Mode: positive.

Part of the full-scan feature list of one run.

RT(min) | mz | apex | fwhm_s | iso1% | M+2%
15.38 | 512.517 | 3.1e1 | 2 | - | -
15.38 | 605.580 | 2.6e1 | 8 | - | -
15.38 | 256.916 | 2.2e1 | 4 | - | -
15.38 | 621.611 | 1.9e1 | 6 | - | -
15.38 | 539.191 | 1.9e1 | 6 | - | -
15.38 | 677.669 | 1.6e1 | 4 | - | -
15.38 | 380.337 | 1.6e1 | 8 | - | -
15.38 | 443.333 | 1.6e1 | 8 | - | -
15.39 | 564.548 | 6.4e1 | 7 | - | -
15.39 | 580.581 | 5.5e1 | 7 | - | -
15.39 | 110.019 | 2.8e1 | 21 | - | -
15.39 | 704.691 | 2.4e1 | 4 | - | -
15.39 | 525.529 | 2.2e1 | 8 | - | -
15.39 | 666.676 | 2.0e1 | 5 | - | -
15.40 | 610.623 | 3.9e1 | 13 | - | -
15.40 | 453.794 | 2.6e1 | 3 | - | -
15.41 | 690.688 | 2.2e1 | 4 | - | -
15.42 | 565.554 | 3.5e1 | 7 | - | -
15.42 | 539.546 | 3.3e1 | 8 | - | -
15.42 | 614.571 | 2.9e1 | 11 | - | -
15.42 | 715.192 | 2.2e1 | 28 | - | -
15.42 | 688.688 | 2.1e1 | 4 | - | -
15.42 | 608.613 | 4.7e1 | 13 | - | -
15.42 | 574.533 | 3.8e1 | 4 | - | -
15.42 | 567.576 | 2.6e1 | 6 | - | -
15.42 | 470.477 | 2.2e1 | 3 | - | -
15.43 | 540.544 | 5.0e1 | 6 | - | -
15.43 | 646.623 | 4.3e1 | 3 | - | -
15.43 | 596.611 | 3.8e1 | 4 | - | -
15.43 | 563.536 | 3.2e1 | 7 | - | -
15.43 | 589.557 | 2.1e1 | 5 | - | -
15.43 | 302.974 | 1.8e1 | 3 | - | -
15.43 | 702.673 | 1.8e1 | 4 | - | -
15.44 | 548.526 | 4.9e1 | 6 | - | -
15.44 | 662.668 | 3.9e1 | 6 | - | -
15.44 | 560.522 | 3.8e1 | 30 | - | -
15.44 | 672.640 | 3.2e1 | 4 | - | -
15.44 | 114.016 | 2.7e1 | 8 | - | -
15.44 | 542.213 | 2.0e1 | 6 | - | -
15.44 | 497.487 | 2.0e1 | 6 | - | -
15.44 | 385.298 | 1.6e1 | 6 | - | -
15.44 | 492.466 | 1.5e1 | 5 | - | -
15.45 | 526.528 | 4.5e1 | 4 | - | -
15.45 | 551.549 | 3.3e1 | 11 | - | -
15.45 | 715.204 | 2.6e1 | 6 | - | -
15.45 | 572.518 | 2.4e1 | 4 | - | -
15.45 | 486.502 | 1.7e1 | 4 | - | -
15.45 | 452.419 | 1.5e1 | 7 | - | -
15.45 | 495.465 | 1.5e1 | 6 | - | -
15.46 | 138.983 | 3.2e1 | 7 | - | -
15.46 | 770.510 | 2.9e1 | 4 | - | -
15.46 | 555.581 | 2.4e1 | 8 | - | -
15.46 | 484.498 | 2.3e1 | 5 | - | -
15.46 | 518.482 | 1.8e1 | 7 | - | -
15.47 | 554.563 | 5.8e1 | 12 | - | -
15.47 | 632.607 | 3.9e1 | 9 | - | -
15.47 | 520.495 | 3.6e1 | 16 | - | -
15.47 | 630.603 | 3.5e1 | 4 | - | -
15.47 | 593.584 | 3.3e1 | 5 | - | -
15.47 | 549.514 | 2.6e1 | 5 | - | -
15.47 | 586.544 | 2.5e1 | 6 | - | -
15.47 | 626.581 | 2.4e1 | 5 | - | -
15.47 | 619.609 | 2.4e1 | 3 | - | -
15.47 | 927.236 | 2.2e1 | 6 | - | -
15.47 | 524.518 | 5.9e1 | 24 | - | -
15.47 | 540.554 | 5.4e1 | 7 | - | -
15.47 | 145.961 | 5.2e1 | 5 | - | -
15.47 | 646.640 | 4.4e1 | 5 | - | -
15.47 | 508.286 | 4.0e1 | 4 | - | -
15.47 | 688.671 | 2.3e1 | 5 | - | -
15.48 | 522.507 | 5.2e1 | 14 | - | -
15.48 | 621.623 | 3.0e1 | 7 | - | -
15.48 | 678.689 | 2.7e1 | 3 | - | -
15.48 | 523.495 | 2.7e1 | 8 | - | -
15.48 | 314.283 | 2.7e1 | 3 | - | -
15.48 | 625.636 | 2.4e1 | 6 | - | -
15.48 | 637.658 | 2.4e1 | 9 | - | -
15.49 | 622.634 | 4.3e1 | 3 | - | -
15.49 | 145.957 | 4.3e1 | 12 | - | -
15.49 | 623.633 | 3.2e1 | 7 | - | -
15.49 | 485.303 | 2.8e1 | 6 | - | -
15.49 | 601.551 | 2.0e1 | 4 | - | -
15.49 | 137.964 | 1.5e1 | 7 | - | -
15.50 | 182.963 | 7.2e1 | 6 | - | -
15.50 | 564.550 | 6.7e1 | 8 | - | -
15.50 | 534.507 | 4.8e1 | 27 | - | -
15.50 | 165.990 | 4.3e1 | 15 | - | -
15.50 | 506.478 | 2.8e1 | 14 | - | -
15.50 | 614.568 | 2.6e1 | 3 | - | -
15.50 | 511.497 | 2.3e1 | 8 | - | -
15.50 | 600.407 | 1.6e1 | 4 | - | -
15.51 | 505.259 | 4.6e1 | 15 | - | -
15.51 | 603.574 | 3.0e1 | 5 | - | -
15.51 | 443.340 | 2.9e1 | 5 | - | -
15.51 | 482.467 | 2.7e1 | 6 | - | -
15.51 | 286.906 | 2.4e1 | 4 | - | -
15.52 | 334.316 | 7.4e1 | 4 | - | -
15.52 | 610.632 | 4.7e1 | 5 | - | -
15.52 | 596.606 | 4.3e1 | 6 | - | -
15.52 | 579.564 | 4.2e1 | 5 | - | -
15.52 | 565.560 | 4.1e1 | 7 | - | -
15.52 | 662.651 | 3.9e1 | 5 | - | -
15.52 | 616.584 | 3.4e1 | 18 | - | -
15.52 | 547.499 | 2.1e1 | 5 | - | -
15.53 | 618.596 | 4.7e1 | 7 | 43 | -
15.53 | 609.611 | 2.7e1 | 11 | - | -
15.53 | 463.302 | 2.5e1 | 4 | - | -
15.53 | 572.532 | 2.5e1 | 5 | - | -
15.53 | 523.247 | 1.9e1 | 5 | - | -
15.53 | 494.808 | 1.7e1 | 6 | - | -
15.53 | 124.967 | 1.5e1 | 7 | - | -
15.53 | 548.522 | 5.0e1 | 3 | - | -
15.53 | 186.980 | 4.8e1 | 7 | - | -
15.53 | 595.605 | 2.9e1 | 8 | - | -
15.53 | 532.492 | 2.6e1 | 3 | - | -
15.53 | 569.585 | 2.5e1 | 6 | - | -
15.53 | 484.494 | 2.1e1 | 7 | - | -
15.53 | 541.549 | 2.1e1 | 2 | - | -
15.53 | 256.916 | 1.8e1 | 8 | - | -
15.53 | 687.646 | 1.5e1 | 5 | - | -
15.53 | 698.657 | 1.5e1 | 3 | - | -
15.54 | 648.650 | 4.4e1 | 6 | - | -
15.54 | 508.488 | 3.6e1 | 12 | - | -
15.54 | 656.603 | 3.5e1 | 4 | - | -
15.54 | 539.538 | 2.9e1 | 4 | - | -
15.54 | 700.675 | 2.4e1 | 7 | - | -
15.54 | 556.585 | 2.2e1 | 12 | - | -
15.54 | 684.642 | 2.0e1 | 7 | - | -
15.54 | 613.545 | 1.7e1 | 6 | - | -
15.54 | 556.477 | 1.4e1 | 4 | - | -
15.55 | 592.584 | 6.4e1 | 16 | - | -
15.55 | 524.517 | 5.5e1 | 10 | - | -
15.55 | 620.617 | 5.4e1 | 9 | - | -
15.55 | 565.547 | 4.1e1 | 8 | - | -
15.55 | 591.554 | 3.1e1 | 4 | - | -
15.55 | 523.505 | 2.6e1 | 5 | - | -
15.55 | 575.541 | 2.3e1 | 3 | - | -
15.55 | 535.515 | 2.1e1 | 4 | - | -
15.55 | 580.220 | 2.1e1 | 10 | - | -
15.55 | 611.646 | 2.0e1 | 5 | - | -
15.55 | 487.357 | 1.9e1 | 5 | - | -
15.55 | 136.026 | 1.5e1 | 2 | - | -
15.56 | 594.601 | 5.8e1 | 16 | - | -
15.56 | 115.966 | 3.8e1 | 13 | - | -
15.56 | 496.480 | 3.6e1 | 4 | - | -
15.56 | 314.279 | 2.3e1 | 7 | - | -
15.56 | 682.615 | 1.8e1 | 6 | - | -
15.56 | 495.481 | 1.7e1 | 4 | - | -
15.56 | 113.517 | 1.5e1 | 4 | - | -
15.57 | 555.571 | 2.9e1 | 11 | - | -
15.57 | 544.498 | 1.9e1 | 4 | - | -
15.57 | 639.664 | 1.9e1 | 9 | - | -
15.58 | 562.533 | 4.7e1 | 3 | - | -
15.58 | 591.572 | 3.7e1 | 5 | - | -
15.58 | 546.495 | 3.6e1 | 6 | - | -
15.58 | 542.563 | 2.6e1 | 18 | - | -
15.58 | 492.460 | 2.3e1 | 3 | - | -
15.58 | 675.655 | 1.9e1 | 5 | - | -
15.58 | 113.966 | 1.7e1 | 14 | - | -
15.58 | 313.908 | 1.7e1 | 7 | - | -
15.58 | 102.090 | 1.6e1 | 7 | - | -
15.58 | 538.538 | 7.2e1 | 14 | - | -
15.58 | 636.645 | 5.0e1 | 14 | - | -
15.58 | 284.915 | 5.0e1 | 11 | - | -
15.58 | 650.666 | 4.3e1 | 6 | - | -
15.58 | 577.546 | 2.8e1 | 6 | - | -
15.58 | 530.469 | 1.5e1 | 5 | - | -
15.59 | 140.997 | 7.7e1 | 9 | - | -
15.59 | 606.602 | 6.8e1 | 9 | - | -
15.59 | 223.991 | 5.0e1 | 11 | - | -
15.59 | 602.573 | 3.7e1 | 4 | - | -
15.59 | 508.495 | 3.7e1 | 8 | - | -
15.59 | 586.528 | 3.1e1 | 3 | - | -
15.59 | 623.639 | 2.6e1 | 3 | - | -
15.59 | 572.528 | 2.3e1 | 4 | - | -
15.59 | 484.393 | 2.1e1 | 7 | - | -
15.59 | 702.703 | 1.9e1 | 4 | - | -
15.60 | 567.574 | 4.0e1 | 5 | - | -
15.60 | 520.493 | 3.8e1 | 3 | - | -
15.60 | 182.190 | 2.2e1 | 5 | - | -
15.60 | 447.258 | 2.0e1 | 5 | - | -
15.60 | 539.197 | 1.7e1 | 4 | - | -
15.61 | 578.575 | 7.7e1 | 5 | - | -
15.61 | 496.490 | 4.1e1 | 11 | - | -
15.61 | 618.425 | 3.7e1 | 5 | - | -
15.61 | 634.409 | 2.0e1 | 5 | - | -
15.61 | 481.461 | 1.7e1 | 4 | - | -
15.61 | 714.699 | 1.5e1 | 5 | - | -
15.62 | 554.573 | 5.5e1 | 7 | - | -
15.62 | 604.576 | 5.5e1 | 8 | - | -
15.62 | 620.606 | 5.0e1 | 4 | - | -
15.62 | 582.599 | 4.2e1 | 12 | - | -
15.62 | 660.631 | 3.6e1 | 3 | - | -
15.62 | 532.491 | 2.8e1 | 6 | - | -
15.62 | 429.415 | 2.5e1 | 4 | - | -
15.62 | 535.493 | 2.3e1 | 3 | - | -
15.62 | 663.656 | 2.3e1 | 4 | - | -
15.62 | 401.296 | 2.0e1 | 3 | - | -
15.62 | 500.508 | 1.8e1 | 6 | - | -
15.63 | 574.540 | 4.7e1 | 9 | - | -
15.63 | 579.570 | 3.6e1 | 5 | - | -
15.63 | 534.501 | 3.6e1 | 3 | - | -
15.63 | 614.567 | 3.4e1 | 7 | - | -
15.63 | 694.689 | 2.0e1 | 3 | - | -
15.63 | 527.540 | 1.8e1 | 4 | - | -
15.64 | 646.622 | 4.1e1 | 7 | - | -
15.64 | 630.605 | 3.8e1 | 10 | - | -
15.64 | 551.534 | 3.7e1 | 6 | - | -
15.64 | 575.532 | 2.8e1 | 4 | - | -
15.64 | 541.210 | 2.6e1 | 6 | - | -
15.64 | 656.605 | 2.2e1 | 5 | - | -
15.64 | 102.131 | 1.7e1 | 9 | - | -
15.64 | 568.587 | 5.5e1 | 4 | - | -
15.64 | 498.495 | 3.3e1 | 8 | - | -
15.64 | 577.557 | 3.3e1 | 6 | - | -
15.64 | 679.689 | 1.5e1 | 4 | - | -
15.65 | 610.630 | 5.5e1 | 4 | - | -
15.65 | 588.549 | 4.8e1 | 11 | - | -
15.65 | 677.678 | 2.2e1 | 12 | - | -
15.65 | 445.319 | 1.9e1 | 6 | - | -
15.66 | 510.498 | 4.7e1 | 15 | - | -
15.66 | 145.960 | 4.5e1 | 5 | - | -
15.66 | 642.595 | 4.1e1 | 7 | 44 | -
15.66 | 680.697 | 2.4e1 | 4 | - | -
15.66 | 700.676 | 2.4e1 | 5 | - | -
15.66 | 684.653 | 1.8e1 | 11 | - | -
15.66 | 337.277 | 1.7e1 | 7 | - | -
15.67 | 578.567 | 7.0e1 | 19 | - | -
15.67 | 540.550 | 5.4e1 | 16 | - | -
15.68 | 672.640 | 3.0e1 | 4 | - | -
15.68 | 504.446 | 2.3e1 | 5 | - | -
15.69 | 604.590 | 5.6e1 | 8 | - | -
15.69 | 223.990 | 4.5e1 | 9 | - | -
15.69 | 546.507 | 3.8e1 | 9 | 46 | -
15.69 | 186.980 | 3.7e1 | 8 | - | -
15.69 | 484.403 | 3.5e1 | 8 | - | -
15.69 | 581.587 | 3.4e1 | 13 | - | -
15.69 | 621.612 | 3.3e1 | 5 | - | -
15.69 | 496.481 | 3.0e1 | 4 | - | -
15.69 | 165.994 | 2.3e1 | 5 | - | -
15.69 | 466.444 | 2.0e1 | 5 | - | -
15.69 | 587.540 | 1.6e1 | 3 | - | -
15.69 | 605.587 | 3.9e1 | 7 | - | -
15.69 | 482.454 | 3.1e1 | 5 | - | -
15.69 | 617.587 | 2.7e1 | 11 | - | -
15.69 | 535.508 | 2.5e1 | 5 | - | -
15.69 | 489.352 | 1.6e1 | 3 | - | -
15.69 | 483.481 | 1.6e1 | 6 | - | -
15.70 | 510.509 | 5.7e1 | 11 | - | -
15.70 | 534.510 | 4.5e1 | 4 | - | -
15.70 | 245.879 | 2.9e1 | 3 | - | -
15.70 | 509.489 | 2.0e1 | 5 | - | -
15.70 | 675.679 | 2.0e1 | 4 | - | -
15.71 | 554.561 | 5.9e1 | 14 | - | -
15.71 | 618.595 | 5.4e1 | 9 | - | -
15.71 | 596.614 | 4.5e1 | 4 | 52 | -
15.71 | 549.529 | 4.3e1 | 9 | - | -
15.71 | 602.576 | 4.3e1 | 6 | - | -
15.71 | 650.664 | 4.2e1 | 3 | - | -
15.71 | 512.519 | 4.2e1 | 12 | - | -
15.71 | 496.489 | 3.7e1 | 7 | - | -
15.71 | 525.529 | 3.0e1 | 9 | - | -
15.72 | 590.564 | 6.8e1 | 13 | - | -
15.72 | 624.641 | 5.1e1 | 20 | - | -
15.72 | 526.539 | 4.3e1 | 8 | - | -
15.72 | 694.703 | 1.5e1 | 3 | - | -
15.73 | 536.517 | 7.6e1 | 6 | - | -
15.73 | 548.518 | 5.8e1 | 5 | - | -
15.73 | 581.582 | 4.7e1 | 3 | - | -
15.73 | 652.670 | 4.3e1 | 5 | - | -
15.73 | 688.674 | 2.8e1 | 4 | - | -
15.73 | 665.673 | 1.8e1 | 4 | - | -
15.74 | 524.523 | 5.3e1 | 4 | - | -
15.74 | 618.607 | 4.6e1 | 3 | - | -
15.74 | 520.491 | 4.1e1 | 14 | - | -
15.74 | 136.026 | 2.1e1 | 7 | - | -
15.74 | 927.263 | 2.0e1 | 5 | - | -
15.74 | 705.706 | 1.7e1 | 3 | - | -
15.75 | 142.994 | 2.6e1 | 4 | - | -
15.75 | 686.671 | 2.5e1 | 7 | - | -
15.75 | 763.457 | 2.3e1 | 4 | - | -
15.75 | 693.684 | 1.8e1 | 4 | - | -
15.75 | 564.546 | 7.4e1 | 5 | - | -
15.75 | 561.532 | 3.0e1 | 3 | - | -
15.75 | 484.493 | 2.6e1 | 7 | - | -
15.75 | 492.450 | 2.2e1 | 14 | - | -
15.75 | 544.487 | 2.2e1 | 4 | - | -
15.75 | 645.616 | 2.0e1 | 4 | - | -
15.76 | 568.580 | 6.5e1 | 14 | - | -
15.76 | 622.625 | 5.9e1 | 11 | 63 | -
15.76 | 634.627 | 5.4e1 | 12 | - | -
15.76 | 140.995 | 5.0e1 | 9 | - | -
15.76 | 523.514 | 3.4e1 | 8 | - | -
15.76 | 182.190 | 3.2e1 | 6 | - | -
15.76 | 696.668 | 2.2e1 | 6 | - | -
15.77 | 582.591 | 6.6e1 | 9 | - | -
15.77 | 622.611 | 5.4e1 | 5 | - | -
15.77 | 589.547 | 3.7e1 | 8 | - | -
15.77 | 532.489 | 2.7e1 | 6 | - | -
15.77 | 165.997 | 2.6e1 | 3 | - | -
15.77 | 661.657 | 2.5e1 | 7 | - | -
15.78 | 524.514 | 5.6e1 | 3 | - | -
15.78 | 610.631 | 4.9e1 | 5 | - | -
15.78 | 549.516 | 3.9e1 | 9 | - | -
15.78 | 682.646 | 3.0e1 | 3 | - | -
15.78 | 103.958 | 2.1e1 | 8 | - | -
15.78 | 114.015 | 1.9e1 | 5 | - | -
15.78 | 380.335 | 1.9e1 | 3 | - | -
15.79 | 538.536 | 7.6e1 | 10 | - | -
15.79 | 616.574 | 6.0e1 | 6 | - | -
15.79 | 356.188 | 3.8e1 | 4 | - | -
15.79 | 603.562 | 3.5e1 | 3 | - | -
15.79 | 631.599 | 3.1e1 | 2 | - | -
15.79 | 627.567 | 2.5e1 | 5 | - | -
15.79 | 599.545 | 2.1e1 | 7 | - | -
15.80 | 548.526 | 5.4e1 | 6 | - | -
15.80 | 662.654 | 4.5e1 | 8 | - | -
15.80 | 644.603 | 4.4e1 | 9 | - | -
15.80 | 512.514 | 3.7e1 | 4 | - | -
15.80 | 628.590 | 3.6e1 | 6 | - | -
15.80 | 623.638 | 3.4e1 | 6 | - | -
15.80 | 245.883 | 3.3e1 | 9 | - | -
15.80 | 690.696 | 3.1e1 | 11 | - | -
15.80 | 399.219 | 3.1e1 | 3 | - | -
15.80 | 286.912 | 1.6e1 | 6 | - | -
15.80 | 576.548 | 7.5e1 | 8 | - | -
15.80 | 507.275 | 6.7e1 | 12 | - | -
15.80 | 632.606 | 5.7e1 | 11 | 62 | -
15.80 | 650.643 | 5.4e1 | 8 | - | -
15.80 | 596.610 | 5.4e1 | 5 | - | -
15.80 | 628.575 | 3.6e1 | 10 | - | -
15.80 | 619.595 | 3.5e1 | 10 | - | -
15.80 | 621.617 | 2.7e1 | 6 | - | -
15.80 | 663.667 | 2.7e1 | 4 | - | -
15.80 | 714.675 | 2.0e1 | 7 | - | -
15.80 | 517.454 | 1.8e1 | 5 | - | -
15.81 | 522.509 | 5.0e1 | 9 | - | -
15.81 | 630.588 | 4.8e1 | 7 | - | -
15.81 | 560.523 | 4.6e1 | 22 | - | -
15.81 | 182.963 | 4.5e1 | 6 | - | -
15.81 | 718.688 | 2.4e1 | 8 | - | -
15.81 | 559.507 | 2.4e1 | 3 | - | -
15.81 | 675.648 | 2.1e1 | 6 | - | -
15.81 | 483.469 | 1.5e1 | 5 | - | -
15.82 | 339.346 | 3.9e1 | 4 | - | -
15.82 | 508.483 | 3.8e1 | 15 | - | -
15.82 | 494.474 | 2.9e1 | 8 | - | -
15.82 | 542.558 | 2.9e1 | 7 | - | -
15.82 | 182.193 | 2.1e1 | 3 | - | -
15.83 | 579.573 | 5.6e1 | 12 | - | -
15.83 | 630.597 | 4.9e1 | 7 | - | -
15.83 | 588.544 | 4.5e1 | 6 | - | -
15.83 | 660.649 | 4.5e1 | 4 | - | -
15.83 | 563.538 | 3.9e1 | 14 | - | -
15.83 | 470.476 | 1.7e1 | 10 | - | -
15.84 | 522.503 | 4.2e1 | 7 | - | -
15.84 | 688.659 | 3.6e1 | 6 | 61 | -
15.84 | 601.551 | 2.8e1 | 5 | - | -
15.84 | 401.289 | 2.3e1 | 7 | - | -
15.84 | 927.233 | 2.1e1 | 15 | - | -
15.85 | 596.604 | 6.1e1 | 10 | - | -
15.85 | 663.655 | 3.5e1 | 7 | - | -
15.85 | 144.984 | 7.3e1 | 12 | - | -
15.85 | 574.539 | 4.8e1 | 11 | 60 | -
15.85 | 534.510 | 4.4e1 | 3 | - | -
15.85 | 647.626 | 3.1e1 | 3 | - | -
15.85 | 165.993 | 1.8e1 | 5 | - | -
15.86 | 633.632 | 3.5e1 | 3 | - | -
15.86 | 384.352 | 3.2e1 | 5 | - | -
15.86 | 686.655 | 3.1e1 | 6 | - | -
15.86 | 670.625 | 2.2e1 | 5 | - | -
15.86 | 702.703 | 2.2e1 | 6 | - | -
15.86 | 391.289 | 1.7e1 | 4 | - | -
15.86 | 217.105 | 1.5e1 | 3 | - | -
15.87 | 618.598 | 5.7e1 | 5 | - | -
15.87 | 689.490 | 5.7e1 | 4 | - | -
15.87 | 577.550 | 3.9e1 | 9 | - | -
15.87 | 496.484 | 3.8e1 | 10 | - | -
15.87 | 572.516 | 2.9e1 | 3 | - | -
15.87 | 535.510 | 2.9e1 | 9 | - | -
15.87 | 665.665 | 2.8e1 | 7 | - | -
15.88 | 634.635 | 5.7e1 | 6 | - | -
15.88 | 652.649 | 4.5e1 | 5 | - | -
15.88 | 512.517 | 4.4e1 | 6 | - | -
15.88 | 595.600 | 4.3e1 | 5 | - | -
15.88 | 146.983 | 3.3e1 | 11 | - | -
15.88 | 615.561 | 2.4e1 | 7 | - | -
15.88 | 717.703 | 1.6e1 | 8 | - | -
15.89 | 668.608 | 2.5e1 | 3 | - | -
15.89 | 600.422 | 2.2e1 | 4 | - | -
15.89 | 401.295 | 2.1e1 | 3 | - | -
15.89 | 708.499 | 1.7e1 | 7 | - | -
15.90 | 565.553 | 6.1e1 | 15 | - | -
15.90 | 636.638 | 5.7e1 | 12 | - | -
15.90 | 574.522 | 4.7e1 | 7 | - | -
15.90 | 382.208 | 4.4e1 | 3 | - | -
15.90 | 182.970 | 4.3e1 | 5 | - | -
15.90 | 660.636 | 4.3e1 | 4 | - | -
15.90 | 656.624 | 3.1e1 | 5 | - | -
15.90 | 498.497 | 3.0e1 | 7 | - | -
